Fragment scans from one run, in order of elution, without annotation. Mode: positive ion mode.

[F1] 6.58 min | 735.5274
strong (>30%): 277.2321 133.0940 233.2037 89.0655 177.1228
medium (5-30%): 165.1010 147.0894 121.0723 278.2357 234.2070 259.2205 321.2603 149.1051 175.1072 87.0498 131.0783 209.1294 191.1180 221.1511 134.0976 193.1336 735.5269 211.1454 275.2530 303.2488 163.1216
weak (<5%): 167.1161

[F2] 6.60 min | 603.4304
strong (>30%): 233.1991 277.2267 133.0914 89.0638 121.0699 165.0977
medium (5-30%): 147.0866 177.1196 278.2304 234.2026 149.1022 209.1254 259.2152 321.2541 163.1185 191.1143 87.0482
weak (<5%): 134.0949 135.0866 166.1009

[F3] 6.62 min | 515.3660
strong (>30%): 233.1948 121.0676 277.2214 133.0891 165.0947 89.0621 147.0839
medium (5-30%): 234.1981 278.2252 177.1180 209.1215 149.0994 163.1154 403.2392 122.0709 135.0838 166.0982
weak (<5%): 93.0722 119.0520 119.0881

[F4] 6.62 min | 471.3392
strong (>30%): 233.1947 121.0676 277.2213 165.0947 133.0891 89.0620 147.0837
medium (5-30%): 234.1980 209.1211 278.2249 149.0995 359.2124 177.1191 122.0708 135.0838 93.0723 166.0981 163.1155 150.0707 119.0885
weak (<5%): 119.0518 159.1205

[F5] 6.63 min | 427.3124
strong (>30%): 121.0677 233.1948 165.0946
medium (5-30%): 89.0620 133.0891 147.0839 277.2215 315.1858 234.1983 209.1211 122.0708 93.0725 149.0994 177.1284
weak (<5%): 135.0834 278.2257 150.0714 119.0883 163.1155 166.0979 91.0566

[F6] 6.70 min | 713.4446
strong (>30%): 713.4444

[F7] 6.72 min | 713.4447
strong (>30%): 713.4443

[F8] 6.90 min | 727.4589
strong (>30%): 727.4585
weak (<5%): 726.4534

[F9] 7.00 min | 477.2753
strong (>30%): 477.2756
weak (<5%): 474.2695 329.1586 331.1804 87.0450 121.0663 166.0977 165.0924

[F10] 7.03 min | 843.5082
strong (>30%): 843.5082
weak (<5%): 87.0457 233.1895 840.5490

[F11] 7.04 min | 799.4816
strong (>30%): 799.4816
weak (<5%): 796.5309

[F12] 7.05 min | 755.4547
strong (>30%): 755.4550
weak (<5%): 752.5071

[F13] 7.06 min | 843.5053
strong (>30%): 843.5079
weak (<5%): 840.5585 89.0619 133.0859 277.2178 841.5790

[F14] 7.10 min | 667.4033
strong (>30%): 667.4030

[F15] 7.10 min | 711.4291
strong (>30%): 711.4293

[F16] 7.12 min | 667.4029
strong (>30%): 667.4026

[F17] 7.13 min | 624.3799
strong (>30%): 622.0291 624.3800
medium (5-30%): 540.0073
weak (<5%): 477.9901 558.0180

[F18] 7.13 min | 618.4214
strong (>30%): 87.0453 540.0065 618.4198 277.2172 233.1922 477.9925
medium (5-30%): 165.0911 219.1233 558.0174 475.9962 393.9717 147.0817 455.9935 121.0656 278.2203 415.9717 234.1944 131.0709 413.9749 133.0868 331.9555 209.1185 541.0098 351.9609 166.0944 163.1115 175.0989 353.9538

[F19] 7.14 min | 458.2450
strong (>30%): 308.3082
medium (5-30%): 266.2858 309.3114
weak (<5%): 267.2897

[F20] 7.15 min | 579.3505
strong (>30%): 579.3505

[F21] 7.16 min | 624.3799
strong (>30%): 622.0291
medium (5-30%): 624.3807 540.0049
weak (<5%): 477.9910

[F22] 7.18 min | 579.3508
strong (>30%): 579.3510

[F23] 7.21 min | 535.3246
strong (>30%): 535.3247
weak (<5%): 184.0730

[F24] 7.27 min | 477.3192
strong (>30%): 477.3193
medium (5-30%): 80.9493 82.9480
weak (<5%): 312.2972 307.1150

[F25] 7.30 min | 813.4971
strong (>30%): 813.4979
weak (<5%): 101.0604 184.0733

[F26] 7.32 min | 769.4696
strong (>30%): 769.4712
weak (<5%): 766.5204

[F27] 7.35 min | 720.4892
strong (>30%): 101.0609 720.4875 277.2179
medium (5-30%): 233.1922 145.0871 278.2257 102.0630 89.0605 133.0870 131.0752 177.1126 233.1358 129.1034 259.2049 121.0663

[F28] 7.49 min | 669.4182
strong (>30%): 669.4188 667.4392

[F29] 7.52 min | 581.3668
strong (>30%): 581.3648 579.3882
weak (<5%): 273.1830 267.1633 268.1663

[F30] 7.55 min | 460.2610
strong (>30%): 310.3230
medium (5-30%): 268.3009 349.1677 311.3257 269.3046 207.0322 227.0862
weak (<5%): 299.0609 281.0603 387.2495

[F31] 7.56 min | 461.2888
strong (>30%): 461.2877
medium (5-30%): 310.3234 281.0518 223.0635 299.0605 268.3018
weak (<5%): 225.0430 207.0328 149.0474 311.3250 227.0892 226.0474 300.0622 282.0585 267.0031

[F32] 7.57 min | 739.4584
strong (>30%): 739.4587
weak (<5%): 115.0793 737.5178 736.5085

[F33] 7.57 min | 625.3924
strong (>30%): 622.0281
medium (5-30%): 623.0307 540.0063 625.3925 477.9880
weak (<5%): 558.0179

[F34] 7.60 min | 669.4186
strong (>30%): 669.4172
medium (5-30%): 115.0760 277.2200

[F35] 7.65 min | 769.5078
strong (>30%): 769.5079
weak (<5%): 766.5548

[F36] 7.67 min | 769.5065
strong (>30%): 769.5078
weak (<5%): 766.5206

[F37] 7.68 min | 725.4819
strong (>30%): 725.4814
weak (<5%): 722.5135

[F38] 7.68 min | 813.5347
strong (>30%): 813.5346
weak (<5%): 810.5670 184.0737 809.5663 811.5680

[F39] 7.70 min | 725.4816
strong (>30%): 725.4807
weak (<5%): 722.5190

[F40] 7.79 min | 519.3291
strong (>30%): 519.3306
weak (<5%): 407.2062 168.0748 433.2724

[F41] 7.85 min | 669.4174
strong (>30%): 669.4182
medium (5-30%): 666.4143

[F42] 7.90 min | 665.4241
strong (>30%): 665.4266
medium (5-30%): 277.2151 133.0893
weak (<5%): 185.9917 259.9157 554.3330

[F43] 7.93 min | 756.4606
strong (>30%): 756.4642
medium (5-30%): 133.0872
weak (<5%): 554.3333 89.0609 185.9924

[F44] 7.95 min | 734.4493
strong (>30%): 734.4516
medium (5-30%): 133.0877 308.0919
weak (<5%): 89.0588 179.0492 185.9957 168.1115 165.0920

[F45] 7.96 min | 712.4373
strong (>30%): 712.4390
weak (<5%): 89.0610 177.1118 133.0880 570.3125 481.2680

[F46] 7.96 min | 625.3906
strong (>30%): 622.0289
medium (5-30%): 623.0306 540.0063 625.3900
weak (<5%): 558.0161 477.9900

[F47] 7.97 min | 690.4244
strong (>30%): 690.4235
weak (<5%): 133.0861 89.0614 177.0936 213.0917 140.0791 519.2582

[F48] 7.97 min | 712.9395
strong (>30%): 712.9387
weak (<5%): 129.1038 84.0822 331.1774 89.0625

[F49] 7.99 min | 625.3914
strong (>30%): 622.0294
medium (5-30%): 623.0324 540.0059 625.3913
weak (<5%): 477.9890 558.0170

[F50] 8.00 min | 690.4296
strong (>30%): 690.4285
weak (<5%): 550.5675 133.0860

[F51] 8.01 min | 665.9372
strong (>30%): 133.0874 456.2791

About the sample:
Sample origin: Homo sapiens
Instrument: maXis
Preparation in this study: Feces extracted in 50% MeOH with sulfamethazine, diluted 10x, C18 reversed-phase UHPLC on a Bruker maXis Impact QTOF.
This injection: clinical group: HIV infection with opioid and methamphetamine addiction; method: C18 RP-UHPLC, Bruker maXis Impact; extract: 50% methanol; material: feces; treatment: no buffer
Study: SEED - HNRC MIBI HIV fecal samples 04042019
